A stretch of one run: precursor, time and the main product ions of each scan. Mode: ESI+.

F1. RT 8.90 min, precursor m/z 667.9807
117.0909	29
157.1232	15
233.1778	15
283.2603	37
311.2944	44
339.2294	100
340.2303	18
415.2355	16
447.2944	29
505.3326	18
507.4188	58
508.4184	44
621.4199	16
651.5108	20
653.5000	16

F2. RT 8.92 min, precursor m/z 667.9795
101.0939	15
117.0886	15
283.2627	32
311.2919	36
339.2287	100
389.2508	15
415.2249	15
505.3379	24
507.4146	69
508.4244	22
654.4804	16

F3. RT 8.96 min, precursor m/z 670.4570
194.9910	4
283.2701	5
311.2960	6
339.2291	22
340.2286	15
415.2225	5
507.4174	28
508.4204	13
509.4160	5
653.5079	4
670.4549	100

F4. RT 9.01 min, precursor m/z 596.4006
343.1736	11
507.4174	63
508.4211	21
581.4371	10
582.4263	7
583.4417	6
596.4005	100

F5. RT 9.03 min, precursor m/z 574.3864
99.0806	2
157.1230	3
553.3669	2
553.8799	2
574.3891	100

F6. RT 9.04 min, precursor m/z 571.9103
157.1222	100
429.2837	74

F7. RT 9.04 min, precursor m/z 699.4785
699.4810	100

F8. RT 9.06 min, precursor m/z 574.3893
157.1214	2
553.3655	2
553.8683	1
571.3823	1
571.4249	1
572.0391	1
574.3887	100

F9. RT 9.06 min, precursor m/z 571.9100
99.0794	41
117.0947	29
157.1209	100
553.3691	66
563.3884	23

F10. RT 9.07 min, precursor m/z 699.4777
115.0744	1
117.0905	2
313.1924	1
331.2027	1
371.2403	1
696.6325	2
699.4791	100

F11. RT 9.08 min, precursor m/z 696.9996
87.0429	19
117.0903	31
175.1323	25
186.1272	18
384.3259	17
675.6051	18
693.4572	37
693.6166	100
694.4596	34
694.6190	70

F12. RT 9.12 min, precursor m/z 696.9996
115.0750	39
117.0901	30
175.1324	48
186.1196	29
233.1732	27
309.2759	28
384.3278	60
390.2495	30
447.2963	53
505.3386	34
563.3845	35
676.6030	41
693.6140	100
694.6194	100

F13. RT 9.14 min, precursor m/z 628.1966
149.0415	9
207.0334	9
223.0629	64
224.0639	8
225.0426	39
266.9993	14
281.0491	24
285.0103	35
286.0097	15
297.0820	11
299.0610	54
300.0608	17
341.0192	9
355.0700	100
356.0717	40
357.0689	26
359.0294	19
360.0277	9
371.1000	25
372.1052	8
373.0972	9
429.0890	10

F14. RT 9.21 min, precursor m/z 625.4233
475.9939	3
477.9919	5
540.0057	12
558.0192	6
622.0297	100
623.0327	25
625.4234	4

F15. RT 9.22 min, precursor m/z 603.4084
157.1219	3
177.1265	3
601.3978	3
601.4583	7
603.4091	100

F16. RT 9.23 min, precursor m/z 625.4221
475.9943	3
477.9896	5
540.0076	13
558.0190	4
622.0306	100
623.0327	23
625.4229	4

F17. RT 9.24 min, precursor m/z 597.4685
157.1214	5
343.1722	9
507.4202	100
508.4183	46
509.4240	8
581.4340	9
595.3870	7
597.4718	42

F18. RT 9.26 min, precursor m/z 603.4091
157.1204	1
371.2385	1
400.2657	1
563.3827	1
582.3829	1
601.4526	1
603.4094	100

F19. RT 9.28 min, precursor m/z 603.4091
99.0793	1
157.1220	2
429.2844	1
582.3807	1
582.8845	1
603.4099	100

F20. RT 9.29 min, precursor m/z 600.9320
59.0525	17
99.0800	53
157.1212	82
177.1200	18
215.1647	32
343.1713	15
344.1679	16
371.2389	20
429.2840	23
507.4171	100
508.4131	77
509.4167	28
563.3801	18
582.3876	50
582.8959	34
598.4712	39

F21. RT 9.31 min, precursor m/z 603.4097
157.1220	1
353.2295	1
510.4248	1
582.3718	1
582.8877	1
601.4727	1
603.4094	100

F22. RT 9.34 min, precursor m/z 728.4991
157.1120	1
175.1330	2
389.2513	2
447.2927	1
563.3771	1
728.4992	100

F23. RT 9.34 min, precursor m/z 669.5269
157.1237	4
283.2653	10
311.2961	7
339.2291	33
340.2358	7
415.2229	4
507.4148	33
508.4197	17
509.4197	5
601.4954	6
653.4952	8
655.5046	5
667.5139	5
669.5257	100

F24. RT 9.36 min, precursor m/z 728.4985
133.0858	3
157.1055	3
186.1234	3
728.4974	100

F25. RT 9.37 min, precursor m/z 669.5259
283.2602	12
311.2995	8
339.2297	43
340.2299	9
415.2288	8
507.4123	31
508.4226	19
509.4164	7
583.4131	7
651.5158	6
653.5007	11
669.5269	100

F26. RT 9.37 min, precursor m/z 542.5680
542.5676	100

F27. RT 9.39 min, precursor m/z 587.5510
587.5500	100

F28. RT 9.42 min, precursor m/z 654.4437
651.4171	4
654.4434	100

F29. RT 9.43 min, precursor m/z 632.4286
157.1224	3
429.2897	2
611.4014	2
629.4146	3
629.7403	4
630.0648	2
632.4316	100

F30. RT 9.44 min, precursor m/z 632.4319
99.0801	1
157.1216	2
429.2855	2
611.9135	1
632.4307	100

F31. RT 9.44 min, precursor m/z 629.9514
157.1190	100
206.1392	43
371.2466	52
429.2811	43
626.9277	45

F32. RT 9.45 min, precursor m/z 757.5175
117.0917	3
175.1317	3
186.1221	3
757.5179	100

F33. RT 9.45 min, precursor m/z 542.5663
542.5670	100

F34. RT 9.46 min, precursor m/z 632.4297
99.0816	1
157.1191	2
215.1658	1
429.2864	1
611.4049	1
632.4301	100

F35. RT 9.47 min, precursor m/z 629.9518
99.0801	18
157.1208	100
158.1206	25
177.1174	20
206.1391	27
215.1677	29
371.2373	15
429.2827	15
611.4030	28
611.9021	26
626.4384	15

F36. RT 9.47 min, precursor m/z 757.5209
117.0910	2
186.1255	1
389.2509	1
563.3774	1
757.5172	100

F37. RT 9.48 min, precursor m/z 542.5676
542.5672	100

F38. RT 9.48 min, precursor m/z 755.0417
117.0903	100
157.1040	56
175.1342	73
186.1230	81
233.1748	54
389.2560	56

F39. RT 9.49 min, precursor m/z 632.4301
157.1237	2
371.2478	1
429.2821	1
611.4045	1
611.9070	1
632.4301	100

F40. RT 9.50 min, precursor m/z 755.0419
117.0916	100
175.1303	91
186.1260	44
215.1475	48
233.1788	50
505.3410	49

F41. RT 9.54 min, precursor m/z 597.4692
343.1712	11
344.1711	6
507.4187	100
508.4203	36
509.4188	12
581.4352	12
594.6234	6
597.4697	28

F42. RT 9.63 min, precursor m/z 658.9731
157.1224	100
640.9291	53
655.4459	53
655.9482	53

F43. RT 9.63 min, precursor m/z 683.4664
681.4581	5
683.4649	100

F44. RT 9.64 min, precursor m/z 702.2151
223.0628	32
225.0550	10
266.9972	14
281.0500	11
285.0117	21
286.0075	7
297.0799	10
299.0622	38
300.0636	9
341.0185	14
355.0714	100
356.0710	36
357.0669	13
359.0302	36
360.0277	9
361.0271	7
371.0998	24
372.1024	11
429.0876	20
430.0891	12
431.0878	7
445.1205	6

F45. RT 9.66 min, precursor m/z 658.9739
99.0805	20
115.0748	28
117.0892	19
157.1204	100
206.1372	22
215.1607	25
233.1718	15
353.2322	16
371.2423	32
621.4197	14
640.4256	31
640.9372	17
655.9490	18
656.4373	15

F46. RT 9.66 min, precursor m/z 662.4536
157.1200	5
353.2321	2
660.9184	2
662.4567	100

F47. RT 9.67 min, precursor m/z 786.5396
117.0896	3
233.1718	3
786.5400	100

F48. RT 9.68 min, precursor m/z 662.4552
99.0807	2
157.1208	3
215.1623	2
640.4201	3
640.9302	2
662.4548	100

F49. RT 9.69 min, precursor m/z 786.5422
117.0923	4
175.1311	4
186.1241	2
389.2485	2
786.5405	100

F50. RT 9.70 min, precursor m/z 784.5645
447.2939	100

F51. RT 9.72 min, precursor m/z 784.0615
117.0904	100
157.1024	88
186.1200	92
233.1720	85
447.2958	90

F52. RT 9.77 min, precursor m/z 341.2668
116.1053	16
341.2644	100

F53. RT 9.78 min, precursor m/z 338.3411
102.0900	100

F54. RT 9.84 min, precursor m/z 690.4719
157.1218	4
206.1376	2
675.6063	2
690.4717	100

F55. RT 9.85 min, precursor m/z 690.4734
99.0807	1
115.0738	1
157.1213	3
215.1628	1
429.2881	1
669.4503	1
679.4681	1
690.4720	100

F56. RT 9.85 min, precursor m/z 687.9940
81.0315	18
99.0797	19
115.0791	20
157.1217	100
215.1627	27
371.2419	22
429.2754	17
603.4156	22
669.4473	30
684.9791	18
685.4639	21

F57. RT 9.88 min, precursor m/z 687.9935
99.0824	13
117.0878	12
157.1213	100
158.1216	17
177.1220	18
206.1401	14
215.1580	18
233.1724	13
313.1978	15
371.2449	12
429.2818	18
669.4504	16
685.4414	14
686.4517	12

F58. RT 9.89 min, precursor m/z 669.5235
283.2642	6
339.2286	34
340.2301	14
507.4200	33
508.4174	19
509.4215	4
583.4133	8
669.5264	100

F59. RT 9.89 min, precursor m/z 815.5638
117.0902	3
815.5599	100

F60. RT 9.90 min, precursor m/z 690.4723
99.0793	1
157.1216	3
215.1667	1
371.2382	1
527.3481	1
669.4473	1
669.9572	1
690.4722	100

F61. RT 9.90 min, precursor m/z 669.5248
117.0926	7
213.0113	7
339.2273	50
340.2315	24
341.2240	6
507.4167	41
508.4186	18
583.4333	6
601.4915	6
651.5111	14
653.4978	8
654.4977	6
669.5262	100

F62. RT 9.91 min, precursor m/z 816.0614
186.1222	3
814.5554	9
816.0638	100

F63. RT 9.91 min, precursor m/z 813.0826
117.0899	93
175.1302	100

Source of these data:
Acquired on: impact
This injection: method: C18 RP-UHPLC, Bruker Maxis Impact, positive mode LC-MS/MS; run type: blank
